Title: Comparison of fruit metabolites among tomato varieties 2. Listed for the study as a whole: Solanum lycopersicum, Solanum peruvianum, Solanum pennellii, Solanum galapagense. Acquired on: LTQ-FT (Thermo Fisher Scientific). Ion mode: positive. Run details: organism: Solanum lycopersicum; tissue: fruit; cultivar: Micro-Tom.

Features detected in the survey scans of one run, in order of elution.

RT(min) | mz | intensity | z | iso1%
17.58 | 358.208 | 1.5e4 | - | -
17.58 | 382.030 | 8.4e3 | - | -
17.64 | 236.184 | 4.1e4 | - | -
17.64 | 321.155 | 3.1e4 | - | -
17.64 | 355.099 | 3.1e4 | - | -
17.64 | 281.160 | 2.6e4 | - | -
17.64 | 523.203 | 1.9e4 | - | -
17.67 | 534.279 | 3.4e4 | - | -
17.67 | 295.103 | 3.0e4 | - | -
17.67 | 143.118 | 1.5e4 | - | -
17.67 | 325.113 | 1.4e4 | - | -
17.67 | 533.767 | 1.4e4 | - | -
17.70 | 142.098 | 6.6e4 | - | -
17.70 | 791.853 | 3.5e4 | - | -
17.70 | 934.507 | 2.5e4 | - | -
17.80 | 818.915 | 1.1e4 | - | -
17.83 | 379.039 | 5.0e4 | - | -
17.83 | 355.099 | 3.7e4 | - | -
17.83 | 355.106 | 2.0e4 | - | -
17.83 | 372.129 | 1.6e4 | - | -
17.83 | 541.282 | 1.5e4 | - | -
17.86 | 389.217 | 1.8e4 | - | -
17.86 | 224.186 | 1.1e4 | - | -
17.86 | 382.029 | 1.0e4 | - | -
17.88 | 963.377 | 1.5e4 | - | -
17.91 | 235.183 | 2.4e4 | - | -
17.91 | 810.900 | 2.3e4 | - | -
17.91 | 381.036 | 1.7e4 | - | -
17.94 | 388.254 | 7.0e4 | - | -
17.94 | 540.613 | 4.1e4 | 3 | 90
17.94 | 579.156 | 2.2e4 | - | -
17.94 | 810.380 | 1.0e4 | - | -
17.94 | 540.604 | 1.0e4 | - | -
17.94 | 252.217 | 8.9e3 | - | -
17.97 | 629.257 | 4.7e4 | - | -
17.97 | 308.001 | 1.1e4 | - | -
18.00 | 675.320 | 6.3e4 | - | -
18.00 | 249.206 | 3.1e4 | - | -
18.00 | 376.042 | 2.5e4 | - | -
18.00 | 353.145 | 2.1e4 | - | -
